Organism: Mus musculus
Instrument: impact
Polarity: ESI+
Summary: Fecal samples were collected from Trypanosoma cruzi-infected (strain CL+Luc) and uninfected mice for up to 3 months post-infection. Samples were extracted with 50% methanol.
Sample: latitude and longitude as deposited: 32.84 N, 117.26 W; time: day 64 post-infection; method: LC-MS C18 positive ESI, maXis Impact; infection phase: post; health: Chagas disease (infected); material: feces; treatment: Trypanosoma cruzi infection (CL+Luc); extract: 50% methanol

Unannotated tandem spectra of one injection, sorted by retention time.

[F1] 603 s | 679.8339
- 117.0947; 48
- 175.1355; 38
- 389.2526; 41
- 447.2938; 51
- 505.3353; 39
- 563.3779; 37
- 621.4174; 33
- 677.4470; 83
- 677.7825; 100
- 678.1175; 68

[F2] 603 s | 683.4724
- 117.0946; 80
- 389.2535; 84
- 432.2708; 56
- 447.2933; 100
- 461.2924; 62
- 490.3123; 60
- 505.3345; 89
- 563.3781; 68
- 621.4178; 66
- 679.4600; 86

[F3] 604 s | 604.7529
- 117.0950; 49
- 375.2376; 36
- 389.2521; 62
- 431.2814; 42
- 433.2782; 52
- 447.2951; 100
- 491.3209; 54
- 505.3347; 67
- 549.3601; 54
- 563.3765; 55

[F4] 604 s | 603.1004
- 117.0944; 50
- 175.1359; 46
- 375.2362; 56
- 389.2525; 98
- 433.2770; 72
- 447.2951; 100
- 491.3193; 60
- 505.3351; 88
- 549.3639; 43
- 563.3744; 58

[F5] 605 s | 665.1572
- 117.0943; 94
- 175.1354; 80
- 389.2507; 76
- 447.2942; 97
- 505.3356; 78
- 563.3769; 78
- 621.4191; 74
- 662.7729; 76
- 663.1095; 86
- 663.4449; 100

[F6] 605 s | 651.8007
- 117.0944; 100
- 175.1359; 77
- 389.2514; 76
- 405.2485; 54
- 447.2911; 86
- 505.3350; 81
- 563.3749; 64
- 621.4171; 63
- 637.4163; 57
- 648.7704; 56

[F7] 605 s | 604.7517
- 117.0947; 4
- 389.2527; 5
- 402.2617; 4
- 433.2784; 5
- 447.2940; 8
- 491.3201; 4
- 505.3347; 6
- 549.3603; 4
- 563.3783; 4
- 604.7427; 100

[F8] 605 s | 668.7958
- 117.0944; 65
- 175.1358; 62
- 389.2524; 95
- 410.2582; 58
- 439.2799; 69
- 447.2931; 100
- 468.3000; 66
- 505.3361; 82
- 563.3754; 68
- 621.4185; 82

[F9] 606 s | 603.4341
- 117.0942; 69
- 375.2367; 54
- 389.2521; 82
- 431.2808; 44
- 433.2793; 60
- 447.2934; 100
- 491.3192; 51
- 505.3365; 79
- 549.3616; 48
- 563.3777; 79

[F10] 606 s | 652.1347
- 117.0937; 84
- 175.1358; 62
- 389.2521; 73
- 405.2483; 49
- 447.2919; 100
- 463.2894; 52
- 505.3338; 98
- 563.3770; 76
- 621.4188; 73
- 637.4128; 53

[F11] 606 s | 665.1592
- 117.0946; 58
- 175.1351; 32
- 389.2520; 46
- 447.2933; 59
- 505.3347; 46
- 563.3746; 40
- 621.4175; 39
- 662.7714; 90
- 663.1063; 100
- 663.4423; 88

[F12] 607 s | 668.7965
- 117.0945; 57
- 389.2515; 83
- 409.2685; 51
- 410.2594; 58
- 439.2796; 63
- 447.2926; 100
- 468.2991; 62
- 505.3334; 78
- 563.3757; 74
- 621.4171; 58

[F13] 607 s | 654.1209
- 117.0945; 75
- 389.2512; 87
- 405.2462; 54
- 417.2662; 63
- 446.2854; 59
- 447.2939; 100
- 475.3076; 54
- 505.3349; 77
- 563.3764; 81
- 621.4173; 70

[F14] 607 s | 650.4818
- 117.0950; 73
- 175.1348; 60
- 389.2507; 67
- 446.2855; 50
- 447.2931; 100
- 475.3077; 42
- 505.3335; 73
- 563.3765; 65
- 621.4193; 61
- 637.4142; 43

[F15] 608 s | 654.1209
- 117.0945; 63
- 389.2508; 79
- 405.2432; 55
- 417.2633; 54
- 446.2852; 51
- 447.2927; 100
- 475.3062; 51
- 505.3319; 79
- 563.3738; 69
- 621.4161; 70

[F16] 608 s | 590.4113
- 117.0939; 45
- 313.1982; 33
- 331.2096; 33
- 389.2509; 93
- 409.2671; 38
- 438.2889; 46
- 447.2910; 100
- 505.3324; 80
- 563.3758; 67
- 587.5474; 52

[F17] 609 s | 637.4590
- 117.0944; 88
- 389.2512; 68
- 419.2601; 71
- 447.2929; 100
- 477.3026; 66
- 505.3329; 86
- 563.3754; 74
- 593.3866; 63
- 621.4168; 72
- 635.1636; 57

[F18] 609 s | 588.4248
- 117.0934; 39
- 313.1983; 38
- 380.2460; 42
- 389.2504; 99
- 409.2671; 46
- 438.2880; 46
- 447.2927; 100
- 496.3286; 39
- 505.3325; 77
- 563.3747; 85

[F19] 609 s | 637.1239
- 117.0938; 94
- 175.1351; 67
- 389.2502; 80
- 419.2610; 68
- 447.2910; 100
- 477.3024; 58
- 505.3333; 84
- 563.3741; 88
- 593.3854; 54
- 621.4168; 77

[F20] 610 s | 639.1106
- 117.0941; 82
- 389.2508; 81
- 419.2596; 64
- 424.2720; 61
- 447.2928; 100
- 477.3019; 57
- 505.3324; 83
- 563.3737; 71
- 593.3838; 58
- 621.4177; 73

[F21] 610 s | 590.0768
- 117.0937; 52
- 331.2115; 35
- 389.2501; 81
- 409.2677; 37
- 438.2886; 39
- 447.2933; 100
- 467.3089; 32
- 505.3330; 68
- 563.3757; 64
- 587.5464; 46

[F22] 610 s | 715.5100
- 99.0839; 52
- 117.0946; 100
- 157.1251; 51
- 175.1347; 71
- 389.2503; 51
- 447.2917; 55
- 563.3762; 52
- 711.8051; 51
- 712.1368; 56
- 712.4714; 54

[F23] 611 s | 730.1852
- 117.0941; 100
- 175.1350; 80
- 389.2466; 54
- 447.2882; 68
- 505.3281; 67
- 563.3726; 65
- 621.4143; 64
- 679.4572; 61
- 726.4812; 70
- 726.8130; 64

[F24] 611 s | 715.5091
- 117.0945; 100
- 175.1353; 63
- 389.2514; 47
- 447.2932; 53
- 505.3343; 45
- 563.3781; 46
- 621.4178; 45
- 679.4598; 44
- 712.1434; 61
- 712.4705; 49

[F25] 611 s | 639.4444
- 117.0946; 64
- 389.2513; 70
- 419.2620; 60
- 424.2744; 61
- 447.2928; 100
- 453.2945; 51
- 477.3047; 50
- 505.3341; 71
- 563.3757; 65
- 621.4191; 67

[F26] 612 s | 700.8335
- 99.0840; 54
- 117.0944; 100
- 157.1257; 48
- 175.1357; 81
- 233.1762; 55
- 447.2936; 59
- 505.3351; 54
- 621.4189; 48
- 697.4649; 77
- 697.8011; 63

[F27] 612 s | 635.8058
- 117.0941; 62
- 175.1356; 56
- 389.2522; 75
- 419.2616; 66
- 447.2935; 100
- 453.2947; 48
- 477.3039; 46
- 505.3352; 76
- 563.3755; 66
- 621.4194; 68

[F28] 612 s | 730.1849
- 117.0948; 100
- 175.1352; 71
- 447.2903; 80
- 505.3286; 80
- 563.3726; 82
- 621.4166; 72
- 679.4580; 72
- 726.4796; 85
- 726.8147; 81
- 727.1534; 70

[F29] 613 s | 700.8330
- 117.0944; 100
- 157.1257; 46
- 175.1363; 67
- 389.2536; 50
- 447.2939; 72
- 505.3354; 61
- 563.3776; 62
- 679.4606; 46
- 697.4631; 52
- 697.8033; 53

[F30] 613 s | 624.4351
- 117.0942; 76
- 375.2381; 57
- 389.2534; 81
- 433.2794; 59
- 447.2944; 100
- 491.3199; 65
- 505.3362; 87
- 549.3635; 60
- 563.3794; 74
- 621.4211; 79

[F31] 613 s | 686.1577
- 115.0793; 51
- 117.0949; 100
- 157.1257; 75
- 175.1360; 91
- 389.2527; 51
- 447.2938; 56
- 621.4186; 48
- 682.7936; 66
- 683.1265; 92
- 683.4610; 67

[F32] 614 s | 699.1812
- 117.0948; 77
- 175.1362; 53
- 389.2527; 52
- 447.2935; 64
- 505.3359; 51
- 563.3790; 47
- 679.4619; 46
- 696.7976; 90
- 697.1309; 100
- 697.4669; 79

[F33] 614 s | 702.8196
- 117.0948; 10
- 175.1361; 7
- 389.2527; 8
- 432.2733; 7
- 447.2941; 11
- 505.3374; 8
- 563.3785; 8
- 621.4200; 7
- 679.4619; 8
- 702.8100; 100

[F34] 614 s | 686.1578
- 117.0946; 100
- 175.1361; 88
- 389.2532; 63
- 447.2926; 79
- 505.3372; 64
- 563.3784; 64
- 621.4199; 55
- 679.4606; 57
- 682.7903; 53
- 683.1266; 54

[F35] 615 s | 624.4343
- 117.0942; 71
- 375.2366; 53
- 389.2533; 78
- 431.2814; 55
- 433.2774; 64
- 447.2935; 100
- 505.3338; 78
- 563.3776; 66
- 607.4047; 64
- 621.4196; 78

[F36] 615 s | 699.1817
- 117.0947; 56
- 175.1356; 38
- 447.2938; 52
- 505.3354; 46
- 563.3752; 37
- 621.4190; 42
- 679.4603; 38
- 696.7971; 96
- 697.1309; 100
- 697.4667; 77

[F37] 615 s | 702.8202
- 117.0948; 8
- 175.1365; 7
- 389.2521; 9
- 447.2957; 10
- 490.3162; 8
- 505.3366; 8
- 563.3772; 9
- 621.4202; 8
- 679.4608; 9
- 702.8098; 100

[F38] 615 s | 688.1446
- 117.0948; 9
- 175.1361; 8
- 389.2529; 8
- 447.2938; 9
- 468.3014; 7
- 505.3353; 8
- 563.3770; 8
- 621.4180; 8
- 679.4616; 7
- 688.1343; 100

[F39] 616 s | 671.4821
- 117.0945; 100
- 175.1354; 74
- 389.2506; 64
- 446.2857; 51
- 447.2932; 93
- 505.3328; 79
- 563.3763; 58
- 621.4180; 54
- 668.1142; 63
- 668.4481; 76

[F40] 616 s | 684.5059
- 117.0943; 71
- 175.1353; 50
- 389.2505; 54
- 447.2935; 70
- 505.3334; 56
- 621.4169; 49
- 679.4594; 52
- 682.1188; 77
- 682.4540; 100
- 682.7887; 70

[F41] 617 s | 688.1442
- 117.0942; 84
- 389.2519; 94
- 410.2575; 77
- 439.2798; 76
- 447.2914; 100
- 497.3187; 74
- 505.3344; 96
- 563.3760; 90
- 621.4173; 90
- 679.4597; 82

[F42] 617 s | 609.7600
- 117.0943; 42
- 175.1357; 36
- 380.2477; 45
- 389.2523; 76
- 409.2680; 48
- 438.2888; 55
- 447.2938; 100
- 467.3102; 44
- 505.3345; 92
- 563.3766; 82

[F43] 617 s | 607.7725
- 117.0945; 42
- 175.1359; 41
- 313.2009; 34
- 380.2473; 35
- 389.2515; 81
- 409.2690; 46
- 438.2883; 45
- 447.2924; 100
- 505.3353; 81
- 563.3765; 74

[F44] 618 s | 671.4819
- 117.0944; 100
- 175.1359; 63
- 389.2519; 60
- 405.2451; 48
- 447.2933; 77
- 505.3344; 73
- 563.3760; 62
- 579.3721; 42
- 621.4169; 60
- 637.4124; 43

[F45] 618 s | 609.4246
- 117.0943; 46
- 380.2493; 32
- 389.2521; 82
- 409.2675; 51
- 438.2881; 54
- 447.2934; 100
- 467.3101; 43
- 496.3333; 37
- 505.3361; 91
- 563.3768; 65

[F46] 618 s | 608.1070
- 117.0941; 36
- 331.2113; 35
- 380.2477; 43
- 389.2516; 71
- 409.2679; 43
- 438.2892; 42
- 447.2939; 100
- 467.3094; 36
- 505.3352; 87
- 563.3769; 70

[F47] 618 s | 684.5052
- 117.0942; 43
- 389.2514; 40
- 447.2923; 41
- 505.3340; 41
- 563.3777; 42
- 621.4181; 40
- 679.4599; 44
- 682.1195; 78
- 682.4537; 100
- 682.7889; 60

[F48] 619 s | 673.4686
- 117.0942; 54
- 389.2510; 70
- 417.2645; 48
- 446.2863; 56
- 447.2934; 100
- 475.3068; 54
- 504.3267; 52
- 505.3343; 75
- 563.3763; 59
- 621.4184; 58

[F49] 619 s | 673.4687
- 117.0946; 67
- 389.2521; 75
- 405.2475; 53
- 417.2659; 58
- 446.2871; 66
- 447.2939; 100
- 475.3085; 58
- 505.3351; 85
- 563.3785; 82
- 621.4184; 72

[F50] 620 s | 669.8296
- 117.0945; 88
- 175.1360; 67
- 389.2519; 77
- 446.2888; 53
- 447.2947; 100
- 463.2896; 55
- 505.3370; 85
- 563.3765; 76
- 621.4203; 73
- 637.4145; 63

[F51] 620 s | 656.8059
- 117.0944; 100
- 175.1368; 79
- 389.2525; 71
- 419.2626; 78
- 447.2941; 94
- 505.3364; 100
- 563.3768; 90
- 593.3879; 73
- 621.4194; 86
- 651.4304; 78

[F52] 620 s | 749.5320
- 99.0846; 49
- 117.0945; 100
- 157.1251; 51
- 175.1361; 88
- 447.2895; 60
- 505.3303; 57
- 563.3728; 50
- 745.8256; 48
- 746.1649; 71
- 746.4991; 55

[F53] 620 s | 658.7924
- 117.0946; 8
- 389.2524; 10
- 395.2534; 7
- 409.2704; 7
- 424.2749; 7
- 447.2944; 10
- 505.3357; 10
- 563.3778; 9
- 621.4194; 8
- 658.7835; 100

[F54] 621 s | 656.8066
- 117.0947; 100
- 389.2525; 82
- 419.2637; 81
- 447.2953; 100
- 477.3055; 64
- 505.3353; 100
- 535.3470; 59
- 563.3790; 85
- 621.4222; 82
- 651.4314; 75

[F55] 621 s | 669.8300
- 117.0949; 90
- 175.1368; 68
- 389.2524; 77
- 405.2484; 63
- 447.2946; 100
- 505.3364; 96
- 563.3781; 69
- 621.4209; 81
- 667.4466; 80
- 667.7814; 85

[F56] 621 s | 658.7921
- 389.2538; 8
- 419.2645; 8
- 424.2754; 7
- 447.2943; 11
- 453.2957; 7
- 505.3368; 9
- 563.3791; 8
- 621.4199; 8
- 651.4304; 8
- 658.7841; 100

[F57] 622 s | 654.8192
- 117.0948; 77
- 175.1361; 61
- 389.2523; 77
- 419.2638; 66
- 447.2954; 100
- 505.3367; 95
- 563.3799; 71
- 593.3899; 60
- 621.4199; 66
- 651.4337; 69

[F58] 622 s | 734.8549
- 117.0948; 100
- 157.1255; 51
- 175.1354; 92
- 233.1769; 50
- 447.2946; 54
- 505.3369; 54
- 621.4186; 48
- 731.1555; 56
- 731.4897; 74
- 731.8287; 50

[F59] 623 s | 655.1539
- 117.0944; 78
- 175.1353; 59
- 389.2528; 84
- 419.2632; 68
- 424.2733; 62
- 447.2934; 100
- 505.3358; 84
- 563.3792; 74
- 621.4217; 67
- 651.4297; 61

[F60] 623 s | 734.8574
- 117.0946; 100
- 157.1257; 47
- 175.1365; 68
- 233.1780; 51
- 447.2939; 52
- 621.4210; 47
- 679.4641; 52
- 731.1592; 48
- 731.4886; 51
- 731.8229; 49

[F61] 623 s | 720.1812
- 99.0847; 56
- 115.0792; 47
- 117.0945; 100
- 157.1253; 51
- 175.1357; 80
- 233.1781; 49
- 447.2941; 48
- 505.3359; 49
- 716.8168; 83
- 717.1499; 96

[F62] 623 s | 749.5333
- 117.0944; 100
- 175.1366; 66
- 389.2468; 72
- 447.2896; 78
- 505.3327; 86
- 563.3740; 68
- 621.4163; 79
- 679.4579; 69
- 737.5043; 66
- 746.1650; 72

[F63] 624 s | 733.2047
- 117.0945; 84
- 175.1360; 71
- 389.2518; 48
- 447.2950; 55
- 505.3364; 48
- 563.3773; 48
- 679.4605; 47
- 730.8213; 79
- 731.1547; 100
- 731.4896; 82

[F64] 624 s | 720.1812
- 99.0844; 52
- 117.0946; 100
- 175.1359; 66
- 389.2523; 51
- 447.2928; 62
- 505.3350; 55
- 621.4203; 48
- 716.4794; 50
- 716.8151; 66
- 717.1486; 56

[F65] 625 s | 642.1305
- 117.0948; 71
- 175.1359; 60
- 389.2535; 74
- 433.2780; 61
- 447.2948; 100
- 491.3217; 69
- 505.3362; 75
- 563.3768; 76
- 607.4024; 61
- 621.4189; 61

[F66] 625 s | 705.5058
- 117.0947; 92
- 157.1262; 49
- 175.1368; 77
- 233.1779; 43
- 389.2532; 38
- 447.2930; 37
- 505.3349; 39
- 702.1400; 74
- 702.4738; 100
- 702.8108; 52

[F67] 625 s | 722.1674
- 117.0943; 9
- 175.1358; 7
- 389.2522; 6
- 432.2725; 6
- 447.2950; 8
- 461.2940; 6
- 505.3365; 6
- 563.3773; 6
- 621.4197; 6
- 722.1574; 100

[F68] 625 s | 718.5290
- 117.0949; 84
- 175.1361; 62
- 447.2944; 61
- 461.2916; 47
- 505.3357; 57
- 621.4164; 44
- 679.4623; 50
- 716.1437; 100
- 716.4803; 99
- 716.8143; 88

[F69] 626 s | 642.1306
- 117.0946; 87
- 375.2376; 64
- 389.2520; 84
- 433.2783; 79
- 447.2938; 100
- 505.3351; 91
- 549.3610; 64
- 563.3771; 75
- 607.4031; 66
- 621.4208; 78

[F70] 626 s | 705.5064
- 117.0945; 100
- 157.1258; 53
- 175.1358; 86
- 233.1767; 47
- 389.2518; 51
- 447.2933; 60
- 505.3353; 54
- 679.4613; 48
- 702.1396; 67
- 702.4718; 61

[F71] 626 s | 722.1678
- 117.0947; 72
- 389.2525; 69
- 438.2891; 70
- 447.2935; 100
- 461.2922; 82
- 490.3130; 79
- 505.3354; 88
- 519.3334; 72
- 621.4191; 76
- 679.4612; 83

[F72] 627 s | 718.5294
- 117.0947; 71
- 175.1358; 62
- 447.2931; 51
- 505.3365; 45
- 563.3786; 46
- 621.4205; 47
- 679.4606; 54
- 716.1433; 87
- 716.4777; 100
- 716.8104; 72

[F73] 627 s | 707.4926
- 117.0942; 100
- 389.2519; 81
- 439.2801; 79
- 447.2941; 90
- 468.3004; 93
- 497.3200; 75
- 505.3347; 83
- 563.3762; 75
- 621.4189; 73
- 679.4607; 83

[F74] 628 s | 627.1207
- 117.0945; 47
- 380.2458; 41
- 389.2513; 69
- 409.2680; 52
- 438.2895; 51
- 447.2943; 100
- 467.3113; 40
- 505.3342; 72
- 563.3761; 65
- 621.4179; 83

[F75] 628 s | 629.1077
- 117.0950; 59
- 380.2473; 49
- 389.2518; 74
- 409.2684; 57
- 438.2889; 57
- 447.2929; 100
- 467.3099; 55
- 505.3342; 87
- 563.3782; 69
- 621.4184; 78

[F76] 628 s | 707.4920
- 175.1355; 72
- 389.2511; 82
- 410.2603; 75
- 439.2784; 73
- 447.2933; 100
- 468.2996; 71
- 505.3344; 79
- 563.3766; 76
- 621.4193; 75
- 679.4601; 71

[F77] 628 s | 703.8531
- 117.0943; 99
- 175.1354; 79
- 447.2932; 78
- 505.3348; 75
- 563.3761; 68
- 621.4185; 69
- 679.4606; 68
- 701.4673; 99
- 701.8022; 100
- 702.1368; 94

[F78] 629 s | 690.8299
- 117.0944; 100
- 157.1245; 46
- 175.1368; 76
- 389.2509; 49
- 447.2936; 88
- 505.3354; 66
- 563.3763; 68
- 621.4183; 57
- 679.4581; 66
- 687.8002; 58

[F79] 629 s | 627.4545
- 117.0942; 49
- 380.2462; 36
- 389.2519; 77
- 409.2678; 47
- 438.2885; 49
- 447.2933; 100
- 467.3077; 45
- 505.3338; 84
- 563.3765; 75
- 621.4187; 81

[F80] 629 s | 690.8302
- 117.0941; 100
- 175.1354; 78
- 389.2532; 78
- 405.2459; 56
- 447.2936; 94
- 505.3337; 79
- 563.3756; 74
- 621.4180; 65
- 637.4122; 53
- 679.4622; 83

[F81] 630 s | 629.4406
- 380.2472; 49
- 389.2514; 86
- 409.2683; 62
- 438.2894; 58
- 447.2927; 100
- 467.3090; 58
- 496.3290; 45
- 505.3341; 81
- 563.3770; 78
- 621.4172; 90

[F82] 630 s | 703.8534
- 117.0940; 80
- 175.1352; 60
- 389.2511; 55
- 447.2922; 56
- 505.3325; 63
- 563.3765; 55
- 679.4572; 56
- 701.4673; 86
- 701.8004; 100
- 702.1361; 79

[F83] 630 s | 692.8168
- 117.0939; 78
- 389.2516; 85
- 417.2644; 71
- 446.2867; 66
- 447.2921; 100
- 475.3071; 78
- 505.3335; 89
- 563.3757; 89
- 621.4160; 78
- 679.4597; 80

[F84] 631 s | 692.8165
- 117.0940; 69
- 389.2504; 65
- 405.2459; 60
- 446.2859; 59
- 447.2926; 100
- 504.3258; 56
- 505.3322; 80
- 563.3749; 66
- 621.4160; 65
- 679.4587; 72

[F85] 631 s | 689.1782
- 117.0939; 100
- 175.1352; 67
- 389.2510; 62
- 409.2676; 58
- 446.2867; 76
- 447.2920; 97
- 505.3333; 79
- 563.3748; 77
- 621.4148; 74
- 679.4592; 77

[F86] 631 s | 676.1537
- 117.0942; 100
- 175.1355; 60
- 389.2505; 61
- 419.2608; 54
- 447.2921; 81
- 505.3350; 74
- 563.3753; 52
- 621.4163; 63
- 651.4290; 60
- 673.1241; 71

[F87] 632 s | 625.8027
- 117.0944; 42
- 389.2506; 71
- 409.2665; 53
- 438.2889; 48
- 447.2923; 100
- 467.3096; 50
- 496.3305; 41
- 505.3341; 80
- 563.3753; 70
- 621.4169; 74

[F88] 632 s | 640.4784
- 117.0944; 82
- 175.1355; 59
- 375.2354; 60
- 389.2514; 87
- 433.2762; 76
- 447.2910; 100
- 491.3194; 67
- 505.3328; 88
- 563.3740; 69
- 621.4179; 72

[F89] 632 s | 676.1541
- 117.0948; 100
- 175.1352; 75
- 389.2519; 68
- 419.2630; 82
- 447.2941; 97
- 505.3342; 79
- 563.3792; 71
- 593.3876; 66
- 621.4183; 80
- 651.4281; 64

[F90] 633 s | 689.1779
- 117.0947; 100
- 175.1355; 79
- 389.2519; 80
- 446.2863; 64
- 447.2923; 90
- 505.3347; 75
- 563.3766; 74
- 621.4172; 77
- 679.4614; 72
- 687.1277; 64

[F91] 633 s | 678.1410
- 117.0942; 75
- 389.2530; 69
- 419.2625; 82
- 424.2736; 69
- 447.2936; 100
- 453.2959; 75
- 505.3361; 75
- 563.3766; 75
- 621.4207; 81
- 651.4314; 74

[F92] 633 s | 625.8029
- 117.0946; 37
- 380.2469; 37
- 389.2517; 70
- 409.2692; 49
- 438.2884; 48
- 447.2930; 100
- 467.3102; 45
- 505.3343; 86
- 563.3773; 75
- 621.4197; 80

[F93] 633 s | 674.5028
- 117.0947; 92
- 175.1354; 78
- 389.2514; 76
- 419.2621; 65
- 447.2938; 100
- 453.2940; 65
- 477.3036; 62
- 505.3353; 86
- 621.4181; 72
- 651.4313; 71

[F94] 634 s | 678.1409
- 117.0946; 86
- 389.2520; 74
- 395.2530; 75
- 409.2682; 73
- 447.2943; 100
- 453.2952; 79
- 505.3349; 84
- 563.3763; 82
- 621.4195; 76
- 651.4297; 74

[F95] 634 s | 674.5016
- 117.0947; 87
- 389.2520; 78
- 419.2622; 83
- 424.2748; 69
- 447.2944; 100
- 453.2954; 79
- 477.3051; 66
- 505.3360; 78
- 563.3766; 71
- 621.4202; 70

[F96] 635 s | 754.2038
- 99.0846; 44
- 117.0947; 100
- 157.1253; 63
- 175.1356; 92
- 447.2951; 46
- 505.3340; 47
- 621.4149; 45
- 750.4995; 51
- 750.8376; 65
- 751.1694; 44

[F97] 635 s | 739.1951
- 115.0790; 51
- 117.0950; 88
- 157.1256; 57
- 175.1357; 86
- 233.1772; 50
- 735.4916; 41
- 735.8283; 67
- 736.1620; 100
- 736.4971; 88
- 737.4998; 41

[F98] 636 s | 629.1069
- 117.0945; 44
- 389.2507; 88
- 409.2684; 61
- 438.2885; 62
- 447.2928; 100
- 467.3095; 60
- 496.3298; 49
- 505.3342; 91
- 563.3762; 80
- 621.4175; 85

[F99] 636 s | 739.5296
- 99.0843; 45
- 117.0940; 100
- 157.1250; 48
- 175.1349; 89
- 233.1775; 47
- 447.2920; 51
- 735.8240; 42
- 736.1581; 78
- 736.4937; 67
- 737.4990; 44

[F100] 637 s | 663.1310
- 117.0945; 89
- 389.2510; 79
- 431.2815; 81
- 433.2766; 77
- 447.2947; 100
- 460.3009; 67
- 491.3185; 66
- 505.3333; 77
- 563.3748; 82
- 621.4161; 94

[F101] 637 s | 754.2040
- 117.0940; 100
- 157.1248; 58
- 175.1353; 85
- 389.2516; 59
- 447.2917; 54
- 505.3324; 62
- 563.3767; 70
- 621.4158; 63
- 679.4579; 58
- 750.8352; 53

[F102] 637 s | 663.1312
- 117.0947; 81
- 389.2503; 88
- 431.2798; 61
- 433.2779; 63
- 447.2933; 100
- 460.3017; 63
- 489.3233; 65
- 505.3348; 74
- 563.3743; 60
- 621.4173; 72

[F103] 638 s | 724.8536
- 117.0943; 99
- 157.1240; 68
- 175.1352; 95
- 233.1774; 58
- 447.2911; 52
- 505.3326; 53
- 621.4194; 52
- 721.4849; 99
- 721.8217; 100
- 722.1527; 54

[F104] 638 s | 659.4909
- 117.0937; 98
- 389.2524; 77
- 431.2795; 79
- 433.2765; 96
- 447.2932; 97
- 489.3202; 73
- 505.3345; 100
- 563.3762; 73
- 607.4016; 77
- 621.4164; 83

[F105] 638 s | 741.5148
- 117.0943; 100
- 175.1349; 74
- 432.2696; 72
- 447.2936; 84
- 461.2927; 77
- 490.3125; 76
- 505.3320; 80
- 519.3345; 68
- 679.4610; 68
- 737.5016; 73

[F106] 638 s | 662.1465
- 117.0946; 78
- 389.2508; 76
- 402.2590; 70
- 433.2759; 76
- 447.2921; 100
- 460.3011; 72
- 505.3339; 85
- 563.3769; 80
- 607.4034; 67
- 621.4171; 83

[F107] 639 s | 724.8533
- 99.0842; 45
- 117.0945; 100
- 157.1253; 40
- 175.1360; 71
- 447.2934; 56
- 468.3018; 42
- 505.3356; 47
- 621.4214; 42
- 679.4626; 39
- 721.4891; 52

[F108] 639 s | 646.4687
- 117.0946; 61
- 389.2534; 72
- 438.2909; 53
- 447.2944; 100
- 467.3108; 61
- 505.3354; 84
- 563.3773; 74
- 621.4194; 73
- 643.4396; 72
- 643.7710; 54

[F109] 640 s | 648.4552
- 380.2484; 45
- 389.2518; 85
- 409.2685; 53
- 438.2901; 56
- 447.2944; 100
- 467.3108; 59
- 496.3311; 46
- 505.3350; 86
- 563.3789; 69
- 621.4183; 76

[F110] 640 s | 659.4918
- 117.0948; 76
- 389.2526; 74
- 431.2827; 71
- 433.2776; 78
- 447.2939; 100
- 489.3247; 59
- 505.3350; 77
- 563.3783; 77
- 607.4043; 64
- 621.4189; 68

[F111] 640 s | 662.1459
- 117.0945; 85
- 389.2524; 83
- 431.2803; 68
- 433.2787; 75
- 447.2938; 100
- 491.3188; 73
- 505.3347; 90
- 563.3762; 72
- 607.4036; 66
- 621.4183; 87

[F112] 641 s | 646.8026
- 117.0946; 51
- 380.2492; 40
- 389.2531; 75
- 409.2687; 54
- 438.2906; 57
- 447.2943; 100
- 467.3123; 49
- 505.3372; 92
- 563.3779; 73
- 621.4203; 75

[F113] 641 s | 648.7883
- 380.2492; 11
- 389.2530; 13
- 409.2692; 13
- 438.2908; 12
- 447.2946; 17
- 467.3111; 11
- 505.3355; 15
- 563.3782; 12
- 621.4197; 13
- 648.7801; 100

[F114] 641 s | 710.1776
- 117.0948; 100
- 157.1257; 60
- 175.1361; 76
- 233.1774; 52
- 389.2529; 58
- 447.2950; 75
- 505.3355; 74
- 621.4214; 57
- 679.4608; 74
- 707.1456; 55

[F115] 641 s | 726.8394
- 117.0949; 7
- 389.2526; 6
- 438.2908; 6
- 439.2820; 7
- 447.2947; 8
- 468.3024; 7
- 497.3239; 6
- 505.3375; 7
- 679.4626; 6
- 726.8303; 100

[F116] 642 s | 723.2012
- 117.0949; 100
- 175.1364; 91
- 447.2943; 89
- 505.3378; 77
- 563.3777; 76
- 621.4202; 78
- 679.4634; 70
- 720.8188; 77
- 721.1516; 87
- 721.4886; 88

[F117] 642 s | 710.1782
- 117.0948; 100
- 175.1359; 72
- 389.2513; 56
- 447.2945; 77
- 475.3083; 49
- 505.3352; 68
- 563.3759; 50
- 621.4211; 57
- 679.4623; 57
- 695.4577; 50

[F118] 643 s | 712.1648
- 117.0948; 7
- 389.2511; 6
- 417.2656; 7
- 447.2947; 9
- 475.3077; 7
- 505.3354; 8
- 563.3782; 8
- 621.4188; 7
- 679.4602; 7
- 712.1541; 100
